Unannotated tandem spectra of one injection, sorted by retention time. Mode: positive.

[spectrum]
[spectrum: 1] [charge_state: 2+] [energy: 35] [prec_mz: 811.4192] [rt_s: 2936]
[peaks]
* 666.5450   105
* 680.3636   550
* 723.0234   138
* 728.2973   70
* 736.8111   1000
* 737.5565   219
* 788.5143   239
* 793.6066   101
* 1066.4678   78
* 1164.6926   65
* 1165.5151   158
* 1166.4751   51
* 1222.5442   77

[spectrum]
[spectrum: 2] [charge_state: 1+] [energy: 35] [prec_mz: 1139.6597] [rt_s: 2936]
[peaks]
* 1010.5214   42
* 1081.5625   1000
* 1121.5535   383

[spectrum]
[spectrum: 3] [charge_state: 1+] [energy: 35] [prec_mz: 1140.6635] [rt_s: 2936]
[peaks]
* 1081.5557   567
* 1082.5864   1000
* 1121.5760   197
* 1122.5586   372

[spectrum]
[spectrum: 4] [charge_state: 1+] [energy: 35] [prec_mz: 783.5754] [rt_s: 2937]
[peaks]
* 392.9010   609
* 429.1841   677
* 431.4858   530
* 443.4722   355
* 499.5013   607
* 503.4600   319
* 520.1501   1000
* 521.3568   622
* 573.5941   803
* 654.5877   303
* 671.1740   585
* 720.0844   480
* 740.2932   347
* 747.3322   467

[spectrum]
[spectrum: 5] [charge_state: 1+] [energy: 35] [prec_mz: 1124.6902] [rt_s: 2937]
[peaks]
* 995.5175   75
* 1038.6224   42
* 1065.6838   269
* 1066.6025   1000
* 1106.6262   266

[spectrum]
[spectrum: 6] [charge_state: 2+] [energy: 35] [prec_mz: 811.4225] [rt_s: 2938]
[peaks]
* 666.4017   140
* 680.2923   410
* 681.0528   92
* 723.0462   150
* 736.9150   1000
* 737.8907   58
* 788.5694   203
* 793.7610   109
* 1066.5530   78
* 1164.5549   81
* 1165.5258   165
* 1166.5109   48
* 1222.4968   70

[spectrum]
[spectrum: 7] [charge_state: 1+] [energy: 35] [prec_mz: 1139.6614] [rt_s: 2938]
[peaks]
* 1010.5454   45
* 1081.5691   1000
* 1121.5823   398

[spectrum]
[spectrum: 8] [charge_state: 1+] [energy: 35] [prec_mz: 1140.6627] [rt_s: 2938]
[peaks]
* 1081.5436   946
* 1082.5586   1000
* 1121.5906   350
* 1122.6027   434

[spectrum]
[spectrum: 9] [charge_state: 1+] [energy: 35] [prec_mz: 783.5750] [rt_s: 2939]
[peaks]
* 429.2262   568
* 433.3999   139
* 453.2857   352
* 488.7500   501
* 499.5923   266
* 502.9243   1000
* 504.4609   168
* 505.3785   384
* 520.3498   307
* 521.1876   191
* 600.4517   355
* 655.5200   161
* 765.5760   168
* 766.3224   201

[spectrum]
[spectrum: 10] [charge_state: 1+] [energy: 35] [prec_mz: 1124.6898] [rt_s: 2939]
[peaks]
* 995.6710   78
* 1065.5570   312
* 1066.5973   1000
* 1105.8817   93
* 1106.6860   220

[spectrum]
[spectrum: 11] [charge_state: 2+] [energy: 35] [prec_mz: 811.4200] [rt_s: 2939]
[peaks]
* 666.1623   118
* 680.2385   458
* 680.9731   145
* 722.8279   136
* 736.7346   1000
* 737.4641   291
* 788.4692   221
* 793.2997   67
* 794.0656   83
* 1066.5084   65
* 1164.5195   88
* 1165.5338   202
* 1166.5033   62
* 1222.5159   89

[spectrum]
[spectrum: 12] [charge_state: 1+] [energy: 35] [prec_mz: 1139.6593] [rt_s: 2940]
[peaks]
* 1081.5444   1000
* 1121.5898   361

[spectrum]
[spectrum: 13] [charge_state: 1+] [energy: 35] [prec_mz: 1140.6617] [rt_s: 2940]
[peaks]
* 1081.5466   357
* 1082.5979   1000
* 1121.7357   149
* 1122.6479   393

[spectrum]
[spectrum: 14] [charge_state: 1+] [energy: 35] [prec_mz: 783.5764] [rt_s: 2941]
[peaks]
* 317.2796   263
* 393.2023   770
* 467.1181   212
* 499.4054   277
* 502.4174   384
* 503.4736   1000
* 521.3907   266
* 554.1394   278
* 600.6252   236
* 671.7907   357
* 709.2369   204
* 733.8320   382
* 763.5306   248
* 765.2360   231

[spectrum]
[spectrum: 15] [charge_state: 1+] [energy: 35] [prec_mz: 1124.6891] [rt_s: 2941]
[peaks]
* 995.5728   58
* 1038.7018   41
* 1065.7151   260
* 1066.6030   1000
* 1067.6138   47
* 1096.5775   44
* 1105.9376   57
* 1106.6559   255

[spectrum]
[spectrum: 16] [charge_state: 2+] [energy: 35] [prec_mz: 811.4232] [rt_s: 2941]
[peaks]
* 666.2471   120
* 679.8143   94
* 680.4528   443
* 722.9500   185
* 728.2153   53
* 736.4285   174
* 737.0361   1000
* 737.9253   50
* 788.5812   191
* 794.0173   78
* 1066.3976   54
* 1164.4768   79
* 1165.4801   168
* 1222.5552   88

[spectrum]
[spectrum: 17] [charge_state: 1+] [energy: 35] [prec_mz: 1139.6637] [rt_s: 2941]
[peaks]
* 1010.5281   42
* 1081.5637   1000
* 1121.6144   375

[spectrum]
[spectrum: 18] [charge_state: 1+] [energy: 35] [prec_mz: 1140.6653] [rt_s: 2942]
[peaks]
* 1011.5586   45
* 1081.5336   637
* 1082.5554   1000
* 1121.6337   242
* 1122.5844   397

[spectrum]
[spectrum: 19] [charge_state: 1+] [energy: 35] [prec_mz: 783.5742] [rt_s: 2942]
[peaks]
* 429.0391   558
* 499.5252   362
* 502.3831   1000
* 503.4892   638
* 516.0587   410
* 520.2491   672
* 528.2875   201
* 532.1961   194
* 547.9086   288
* 598.5194   198
* 600.4003   400
* 607.2663   377
* 634.6242   241
* 765.5393   505

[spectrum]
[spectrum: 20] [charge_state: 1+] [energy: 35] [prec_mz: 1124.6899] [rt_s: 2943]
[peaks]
* 995.5627   83
* 1038.5237   45
* 1066.0785   538
* 1066.6932   1000
* 1067.6455   47
* 1096.5662   48
* 1105.7178   44
* 1106.6187   328

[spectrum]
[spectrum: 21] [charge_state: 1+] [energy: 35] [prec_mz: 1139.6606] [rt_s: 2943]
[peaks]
* 1010.5070   47
* 1081.5192   1000
* 1121.5802   345

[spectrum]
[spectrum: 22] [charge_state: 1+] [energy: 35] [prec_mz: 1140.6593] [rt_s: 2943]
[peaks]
* 1081.5840   1000
* 1082.5713   822
* 1121.5950   352
* 1122.5421   319

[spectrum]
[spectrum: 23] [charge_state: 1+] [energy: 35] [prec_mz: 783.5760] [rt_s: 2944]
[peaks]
* 330.1588   162
* 473.2828   204
* 500.4263   185
* 502.4072   1000
* 503.3918   360
* 520.4502   353
* 521.4106   549
* 523.4326   199
* 531.4067   293
* 549.4201   309
* 553.2963   160
* 655.5582   134
* 701.3388   214
* 711.1005   148

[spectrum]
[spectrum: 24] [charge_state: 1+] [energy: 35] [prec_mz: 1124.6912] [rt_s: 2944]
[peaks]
* 995.6240   65
* 1066.5352   1000
* 1106.5721   244

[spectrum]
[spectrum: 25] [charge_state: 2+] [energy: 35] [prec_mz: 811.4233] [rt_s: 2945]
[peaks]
* 666.5515   118
* 680.3796   636
* 722.9886   191
* 728.1940   60
* 736.8375   1000
* 737.5659   260
* 788.5170   222
* 793.6868   93
* 1065.4675   49
* 1066.5029   67
* 1164.5183   88
* 1165.5624   202
* 1166.5693   56
* 1222.5522   89

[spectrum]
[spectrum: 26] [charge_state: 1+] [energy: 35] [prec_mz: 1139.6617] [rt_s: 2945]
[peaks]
* 1010.5225   45
* 1081.5532   1000
* 1121.5537   393

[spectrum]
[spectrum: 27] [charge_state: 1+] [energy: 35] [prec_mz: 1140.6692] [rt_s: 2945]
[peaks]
* 1081.5303   579
* 1082.5598   1000
* 1121.6288   216
* 1122.6119   388

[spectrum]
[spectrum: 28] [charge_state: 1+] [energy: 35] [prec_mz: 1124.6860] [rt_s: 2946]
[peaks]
* 995.5618   67
* 1065.7573   203
* 1066.6211   1000
* 1106.5105   312

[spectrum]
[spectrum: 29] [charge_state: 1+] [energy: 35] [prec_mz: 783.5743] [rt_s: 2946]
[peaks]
* 317.1137   237
* 429.2348   188
* 431.4663   255
* 446.9506   177
* 499.4805   761
* 502.2469   372
* 503.3428   1000
* 520.2941   506
* 521.6699   246
* 539.9594   210
* 541.8553   353
* 724.3913   242
* 737.3454   187
* 747.2023   240

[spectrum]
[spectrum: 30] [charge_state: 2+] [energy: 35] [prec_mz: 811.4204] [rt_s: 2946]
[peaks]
* 666.5604   132
* 680.2485   479
* 681.0219   125
* 722.7708   129
* 736.7573   1000
* 737.4772   370
* 788.5344   232
* 793.6595   119
* 802.1121   61
* 1066.4541   76
* 1164.5818   112
* 1165.5654   176
* 1166.5487   61
* 1222.5103   79

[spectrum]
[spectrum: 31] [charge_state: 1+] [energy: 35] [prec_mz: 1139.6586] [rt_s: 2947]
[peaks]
* 1010.4794   46
* 1081.5653   1000
* 1121.5404   357

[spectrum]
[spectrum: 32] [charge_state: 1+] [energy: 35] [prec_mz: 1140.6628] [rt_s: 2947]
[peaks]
* 1081.5276   691
* 1082.5469   1000
* 1121.6172   248
* 1122.5938   427

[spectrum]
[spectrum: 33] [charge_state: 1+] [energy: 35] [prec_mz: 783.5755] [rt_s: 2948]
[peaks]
* 317.1630   621
* 438.8042   236
* 453.2164   449
* 501.3818   195
* 502.3687   1000
* 503.5245   195
* 520.2847   474
* 521.2347   291
* 549.7308   337
* 553.5956   242
* 642.5199   279
* 701.9291   310
* 708.6391   385
* 747.5118   252

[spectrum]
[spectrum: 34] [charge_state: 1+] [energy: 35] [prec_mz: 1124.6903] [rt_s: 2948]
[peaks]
* 995.5332   74
* 1038.6328   41
* 1065.8083   359
* 1066.6365   1000
* 1105.7617   65
* 1106.6545   245

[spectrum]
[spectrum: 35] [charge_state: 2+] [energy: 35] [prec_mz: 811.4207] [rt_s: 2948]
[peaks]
* 666.2355   130
* 680.2541   416
* 681.0056   163
* 722.8174   102
* 728.1596   49
* 736.9474   1000
* 737.9931   71
* 788.5538   190
* 793.8035   83
* 1066.5344   58
* 1164.4974   52
* 1165.5388   160
* 1221.6277   47
* 1222.5939   58

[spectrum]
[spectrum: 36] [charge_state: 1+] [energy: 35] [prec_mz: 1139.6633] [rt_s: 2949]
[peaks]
* 1010.5469   47
* 1081.5481   1000
* 1082.5535   41
* 1121.5684   399

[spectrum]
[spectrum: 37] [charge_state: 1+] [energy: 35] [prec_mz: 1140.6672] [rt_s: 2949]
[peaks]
* 1011.5397   42
* 1081.5608   549
* 1082.5354   1000
* 1121.6140   201
* 1122.6014   359

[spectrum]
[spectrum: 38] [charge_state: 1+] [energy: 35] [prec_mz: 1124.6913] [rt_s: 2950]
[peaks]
* 995.6550   74
* 1065.7598   360
* 1066.6376   1000
* 1105.7916   75
* 1106.6470   237

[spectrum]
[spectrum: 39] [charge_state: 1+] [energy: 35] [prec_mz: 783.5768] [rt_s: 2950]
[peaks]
* 267.2131   347
* 431.3834   377
* 502.2968   915
* 503.3660   1000
* 521.2203   549
* 523.5463   310
* 531.5895   458
* 553.9757   488
* 559.0509   489
* 667.8007   284
* 732.5068   776
* 743.2969   531
* 763.8923   303
* 766.7234   385

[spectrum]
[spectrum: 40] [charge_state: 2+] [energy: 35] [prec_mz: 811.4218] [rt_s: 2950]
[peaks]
* 666.2724   152
* 680.3476   600
* 722.9965   182
* 727.9759   67
* 736.7808   1000
* 737.5879   407
* 788.6053   222
* 793.7830   71
* 1065.5356   52
* 1066.4880   65
* 1164.4712   75
* 1165.4761   147
* 1166.5559   76
* 1222.4908   92

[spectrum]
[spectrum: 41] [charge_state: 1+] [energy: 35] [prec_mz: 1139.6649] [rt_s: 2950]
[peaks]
* 1081.5502   1000
* 1121.5634   382

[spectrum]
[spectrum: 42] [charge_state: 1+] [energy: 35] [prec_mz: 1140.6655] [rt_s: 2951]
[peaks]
* 1081.7380   201
* 1082.6088   1000
* 1122.0110   145
* 1122.6279   314

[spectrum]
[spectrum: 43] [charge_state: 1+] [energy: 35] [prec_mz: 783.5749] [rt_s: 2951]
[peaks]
* 319.2209   286
* 373.3821   284
* 444.2752   197
* 453.2307   248
* 500.0554   362
* 501.5026   229
* 502.3678   834
* 503.2327   1000
* 520.3917   460
* 521.4159   248
* 553.2600   289
* 615.3757   241
* 727.6075   216
* 764.7637   200

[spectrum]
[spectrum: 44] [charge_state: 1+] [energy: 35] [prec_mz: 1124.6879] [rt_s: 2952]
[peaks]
* 995.6199   75
* 1038.6366   43
* 1065.8026   272
* 1066.6382   1000
* 1105.8757   49
* 1106.6248   274

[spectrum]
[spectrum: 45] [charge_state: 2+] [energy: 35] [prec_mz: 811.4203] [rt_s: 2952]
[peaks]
* 665.9584   73
* 666.6045   138
* 680.2841   602
* 681.1311   129
* 722.7859   118
* 736.8019   1000
* 737.5468   377
* 788.2993   185
* 789.1414   85
* 794.0366   101
* 1066.4869   86
* 1164.5042   91
* 1165.5149   172
* 1166.4813   76

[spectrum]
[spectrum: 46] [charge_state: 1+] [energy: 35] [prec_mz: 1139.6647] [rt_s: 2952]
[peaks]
* 1010.5270   46
* 1081.5225   1000
* 1121.5793   395

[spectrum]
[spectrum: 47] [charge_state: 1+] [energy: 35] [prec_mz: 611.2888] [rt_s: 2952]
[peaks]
* 195.0704   145
* 196.0787   88
* 366.2736   76
* 367.2471   99
* 369.1957   85
* 370.1583   80
* 397.2225   334
* 398.2475   667
* 399.2437   867
* 438.2522   98
* 448.2017   167
* 449.2346   654
* 450.2177   1000
* 579.3860   376

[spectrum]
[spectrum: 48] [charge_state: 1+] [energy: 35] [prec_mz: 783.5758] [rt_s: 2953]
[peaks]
* 499.2032   241
* 501.5436   146
* 502.3729   720
* 503.3932   685
* 505.3405   301
* 521.4849   919
* 553.2910   1000
* 558.3132   190
* 600.4415   154
* 609.4750   246
* 643.7095   246
* 694.5458   145
* 737.2457   293
* 765.6816   368

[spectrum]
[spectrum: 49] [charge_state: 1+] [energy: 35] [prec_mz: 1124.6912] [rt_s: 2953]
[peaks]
* 995.6183   52
* 1065.5822   293
* 1066.5941   1000
* 1067.6953   42
* 1105.8785   94
* 1106.6670   222

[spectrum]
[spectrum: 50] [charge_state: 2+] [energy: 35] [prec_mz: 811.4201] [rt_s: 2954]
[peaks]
* 666.2708   151
* 680.2704   497
* 680.9739   155
* 723.0108   152
* 736.4206   239
* 737.0491   1000
* 788.1912   66
* 788.7996   169
* 793.8865   94
* 802.0801   65
* 1066.5302   77
* 1164.4778   85
* 1165.4490   165
* 1222.5563   78

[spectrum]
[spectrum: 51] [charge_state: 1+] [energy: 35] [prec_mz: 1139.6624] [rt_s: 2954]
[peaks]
* 1010.5439   41
* 1081.5452   1000
* 1121.5618   368

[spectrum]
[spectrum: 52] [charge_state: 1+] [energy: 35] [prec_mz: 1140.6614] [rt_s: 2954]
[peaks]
* 1054.6206   41
* 1081.5613   536
* 1082.5657   1000
* 1121.6049   189
* 1122.6199   417

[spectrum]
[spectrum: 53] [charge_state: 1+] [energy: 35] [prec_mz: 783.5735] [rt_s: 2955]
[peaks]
* 316.8994   267
* 453.3683   292
* 471.1138   145
* 499.8256   248
* 502.4763   1000
* 503.3562   254
* 521.4885   161
* 553.3516   174
* 554.1608   499
* 559.4288   289
* 642.2502   191
* 705.7368   248
* 709.3339   296
* 765.2105   238

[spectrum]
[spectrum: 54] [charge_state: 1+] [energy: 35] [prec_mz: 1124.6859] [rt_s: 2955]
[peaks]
* 995.5321   61
* 1066.5046   1000
* 1106.6160   236

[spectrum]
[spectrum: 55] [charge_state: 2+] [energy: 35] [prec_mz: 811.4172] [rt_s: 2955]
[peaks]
* 666.2081   74
* 666.9340   45
* 679.7810   85
* 680.4705   467
* 722.9312   111
* 728.5235   56
* 736.9486   1000
* 788.4775   161
* 793.6658   99
* 1066.4729   70
* 1164.4612   56
* 1165.5182   149
* 1166.4988   52
* 1222.5419   63

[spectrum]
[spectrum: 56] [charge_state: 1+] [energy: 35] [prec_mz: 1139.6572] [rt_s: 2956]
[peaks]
* 1010.5035   40
* 1081.5492   1000
* 1121.5831   389

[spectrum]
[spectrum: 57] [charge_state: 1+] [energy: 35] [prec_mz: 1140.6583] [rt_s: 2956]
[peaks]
* 1011.6115   41
* 1081.5642   433
* 1082.5598   1000
* 1121.6602   174
* 1122.5874   425

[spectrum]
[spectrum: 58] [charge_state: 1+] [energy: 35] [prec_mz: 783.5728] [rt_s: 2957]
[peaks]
* 317.2534   446
* 449.2085   301
* 499.3493   617
* 502.2652   692
* 503.2615   727
* 553.7802   1000
* 559.2324   220
* 599.3604   202
* 600.4141   176
* 652.6099   336
* 739.5403   190
* 740.4181   194
* 763.4707   387
* 764.8356   211

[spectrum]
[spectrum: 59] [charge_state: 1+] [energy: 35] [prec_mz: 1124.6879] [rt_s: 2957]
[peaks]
* 995.5732   63
* 1065.7196   239
* 1066.5902   1000
* 1106.0315   72
* 1106.6501   209

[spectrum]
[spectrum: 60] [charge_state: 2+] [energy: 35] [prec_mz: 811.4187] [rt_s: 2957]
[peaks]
* 666.1594   117
* 680.2568   350
* 680.9894   113
* 723.0239   104
* 728.1174   44
* 736.9656   1000
* 738.0434   47
* 788.4647   224
* 793.6951   65
* 1066.5066   51
* 1164.5106   57
* 1165.5376   131
* 1166.5643   50
* 1222.4541   58

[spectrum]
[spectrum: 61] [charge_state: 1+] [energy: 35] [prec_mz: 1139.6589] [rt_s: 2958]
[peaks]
* 1081.5508   1000
* 1121.5817   392

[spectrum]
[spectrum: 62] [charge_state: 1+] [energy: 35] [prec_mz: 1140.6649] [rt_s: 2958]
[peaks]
* 1011.4845   40
* 1081.6248   740
* 1082.5720   1000
* 1121.5604   265
* 1122.5746   426

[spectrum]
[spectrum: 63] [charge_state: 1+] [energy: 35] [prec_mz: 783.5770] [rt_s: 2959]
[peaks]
* 311.0981   189
* 317.2347   126
* 379.1124   169
* 499.5038   239
* 502.3829   1000
* 503.3828   513
* 520.3708   107
* 523.3545   107
* 527.3470   112
* 541.1197   354
* 599.4542   190
* 603.4674   228
* 687.6495   272
* 736.6865   283

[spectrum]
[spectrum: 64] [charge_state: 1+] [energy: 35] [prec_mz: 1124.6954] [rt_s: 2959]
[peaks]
* 995.5632   60
* 1066.5258   1000
* 1106.5576   235

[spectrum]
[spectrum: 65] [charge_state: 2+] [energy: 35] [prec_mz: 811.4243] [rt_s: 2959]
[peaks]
* 666.2936   99
* 680.4006   469
* 722.9890   117
* 728.5933   47
* 736.9785   1000
* 788.5157   181
* 794.1042   81
* 1066.5504   55
* 1164.5554   53
* 1165.5443   140
* 1222.5457   54

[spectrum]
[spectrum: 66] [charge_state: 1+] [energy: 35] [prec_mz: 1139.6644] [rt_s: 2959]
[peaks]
* 1010.5253   42
* 1081.5730   1000
* 1121.5917   405

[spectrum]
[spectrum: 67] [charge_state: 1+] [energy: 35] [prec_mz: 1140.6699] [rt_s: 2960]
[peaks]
* 1010.5166   41
* 1081.6371   869
* 1082.5747   1000
* 1121.5555   302
* 1122.5635   432

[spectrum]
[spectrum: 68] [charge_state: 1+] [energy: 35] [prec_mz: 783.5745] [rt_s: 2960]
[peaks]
* 351.1757   298
* 467.2960   290
* 471.1349   489
* 499.5215   381
* 502.3869   189
* 503.4441   628
* 520.3349   440
* 553.9241   1000
* 566.3835   193
* 686.2318   205
* 698.5421   161
* 737.8166   512
* 740.1533   278
* 751.0172   394

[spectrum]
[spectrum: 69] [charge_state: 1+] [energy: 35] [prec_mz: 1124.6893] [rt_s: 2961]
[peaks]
* 994.6809   42
* 995.5653   67
* 1065.5522   396
* 1066.5609   1000
* 1105.7343   103
* 1106.6396   210

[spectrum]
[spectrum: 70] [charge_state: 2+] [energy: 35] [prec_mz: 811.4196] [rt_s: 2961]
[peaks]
* 666.3063   154
* 679.9709   155
* 680.5805   550
* 722.9316   162
* 728.4811   41
* 736.7929   1000
* 737.4857   398
* 788.4612   273
* 793.6307   120
* 1066.4646   57
* 1164.5774   82
* 1165.5710   201
* 1222.5134   87

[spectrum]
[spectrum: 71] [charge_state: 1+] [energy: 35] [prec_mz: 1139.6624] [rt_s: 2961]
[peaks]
* 1081.5510   1000
* 1121.5977   395

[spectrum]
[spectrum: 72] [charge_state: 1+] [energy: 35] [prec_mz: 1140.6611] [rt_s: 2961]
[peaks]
* 1010.5396   44
* 1081.5723   1000
* 1082.5922   849
* 1121.6305   366
* 1122.5911   343

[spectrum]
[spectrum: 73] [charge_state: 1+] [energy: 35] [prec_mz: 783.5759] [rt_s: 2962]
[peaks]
* 317.1857   754
* 447.1905   307
* 499.5903   624
* 502.2701   803
* 503.3843   1000
* 518.9390   287
* 520.3945   447
* 525.2633   261
* 549.6055   631
* 553.3387   604
* 570.4573   277
* 573.5922   482
* 603.5030   446
* 718.3592   283

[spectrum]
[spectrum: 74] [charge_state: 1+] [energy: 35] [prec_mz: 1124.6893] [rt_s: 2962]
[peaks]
* 995.5729   63
* 1066.4712   1000
* 1106.5560   229

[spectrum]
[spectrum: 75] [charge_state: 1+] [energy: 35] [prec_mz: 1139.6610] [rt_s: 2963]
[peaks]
* 1081.5048   1000
* 1121.5482   398

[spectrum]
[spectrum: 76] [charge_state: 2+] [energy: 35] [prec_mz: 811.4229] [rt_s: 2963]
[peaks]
* 666.1303   118
* 679.9536   165
* 680.5612   478
* 722.9844   208
* 728.1714   64
* 736.7857   1000
* 737.4898   301
* 788.4511   217
* 793.6189   69
* 1066.4307   58
* 1164.5498   92
* 1165.5718   196
* 1166.5891   59
* 1222.5464   71

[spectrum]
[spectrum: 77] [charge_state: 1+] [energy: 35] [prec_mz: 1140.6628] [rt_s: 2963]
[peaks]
* 1081.5829   417
* 1082.5764   1000
* 1121.7539   194
* 1122.5973   367

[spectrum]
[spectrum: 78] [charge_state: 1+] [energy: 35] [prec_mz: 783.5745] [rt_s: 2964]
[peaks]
* 385.9161   375
* 453.3035   327
* 467.2565   245
* 499.4715   231
* 501.2344   271
* 502.3251   579
* 503.2970   1000
* 520.2885   805
* 553.4913   674
* 642.3770   405
* 726.3923   242
* 739.4990   378
* 765.6050   267
* 773.7776   379

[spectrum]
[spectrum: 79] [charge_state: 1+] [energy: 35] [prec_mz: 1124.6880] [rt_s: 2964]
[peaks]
* 995.5801   83
* 1065.6619   350
* 1066.6052   1000
* 1105.7616   77
* 1106.6727   277

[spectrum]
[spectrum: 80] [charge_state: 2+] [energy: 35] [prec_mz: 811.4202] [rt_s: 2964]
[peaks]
* 666.2476   120
* 680.2979   475
* 681.1835   119
* 722.9865   81
* 736.8948   1000
* 788.3468   126
* 789.0628   56
* 793.9066   90
* 802.2453   83
* 1066.4540   68
* 1164.5908   74
* 1165.5518   164
* 1166.5305   65
* 1222.5669   64

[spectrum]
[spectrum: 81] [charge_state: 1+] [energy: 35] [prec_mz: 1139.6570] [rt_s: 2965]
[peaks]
* 1010.5039   44
* 1081.5940   1000
* 1121.5439   352

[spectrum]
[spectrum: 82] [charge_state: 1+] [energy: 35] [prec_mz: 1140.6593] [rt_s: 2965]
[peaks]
* 1081.5511   1000
* 1082.5820   876
* 1121.6094   356
* 1122.6034   386

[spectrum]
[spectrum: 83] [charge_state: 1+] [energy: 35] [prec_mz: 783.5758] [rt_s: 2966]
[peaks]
* 317.3399   315
* 453.0810   130
* 476.3444   166
* 500.5411   242
* 502.2670   1000
* 503.1283   341
* 520.4667   708
* 521.3301   490
* 558.8239   304
* 559.7166   257
* 625.5381   152
* 650.6830   122
* 727.4370   256
* 765.3735   173

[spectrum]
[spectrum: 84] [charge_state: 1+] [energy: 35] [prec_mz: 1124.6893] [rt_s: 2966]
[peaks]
* 995.5210   78
* 1038.6147   42
* 1065.7104   220
* 1066.6099   1000
* 1067.6477   45
* 1106.6583   253

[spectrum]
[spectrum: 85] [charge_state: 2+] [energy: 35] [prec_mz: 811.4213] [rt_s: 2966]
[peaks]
* 666.4979   132
* 680.2047   510
* 681.0539   153
* 722.7883   124
* 728.0766   79
* 736.7581   1000
* 737.4606   381
* 788.3103   142
* 789.1530   94
* 793.6007   161
* 1066.4541   66
* 1164.4939   95
* 1165.5297   179
* 1222.5156   96

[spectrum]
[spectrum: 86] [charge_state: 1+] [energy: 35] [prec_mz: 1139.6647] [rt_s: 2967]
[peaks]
* 1081.5203   1000
* 1121.5912   371

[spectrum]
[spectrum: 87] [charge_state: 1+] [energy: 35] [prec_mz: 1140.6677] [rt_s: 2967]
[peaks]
* 1011.6057   42
* 1081.6755   378
* 1082.5490   1000
* 1121.7068   116
* 1122.6189   442

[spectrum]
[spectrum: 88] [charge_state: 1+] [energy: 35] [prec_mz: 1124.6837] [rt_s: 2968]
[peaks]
* 995.5918   63
* 1038.5690   45
* 1065.6869   169
* 1066.6128   1000
* 1106.0168   70
* 1106.6661   177

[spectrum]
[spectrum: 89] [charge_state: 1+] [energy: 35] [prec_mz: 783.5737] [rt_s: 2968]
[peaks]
* 467.4567   256
* 499.4553   211
* 502.4445   399
* 503.2638   1000
* 520.5999   516
* 521.5972   215
* 522.6376   295
* 554.0988   335
* 573.5305   252
* 602.7297   410
* 718.8848   332
* 747.3909   215
* 765.2623   455
* 766.1435   288

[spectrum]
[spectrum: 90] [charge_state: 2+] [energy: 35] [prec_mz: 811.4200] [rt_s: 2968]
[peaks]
* 666.5007   171
* 679.9974   170
* 680.6193   342
* 722.9322   181
* 727.7463   40
* 736.3552   106
* 737.0513   1000
* 788.4828   182
* 794.0357   70
* 1066.4906   61
* 1164.4849   56
* 1165.5667   168
* 1166.5276   53
* 1222.5897   83

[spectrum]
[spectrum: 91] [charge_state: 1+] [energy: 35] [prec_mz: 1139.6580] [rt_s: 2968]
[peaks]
* 1081.5460   1000
* 1082.6938   41
* 1121.5927   400

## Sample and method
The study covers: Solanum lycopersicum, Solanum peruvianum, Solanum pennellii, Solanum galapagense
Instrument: LTQ-FT (Thermo Fisher Scientific)
Sample: cultivar: LA0372; organism: Solanum peruvianum; tissue: fruit
Study: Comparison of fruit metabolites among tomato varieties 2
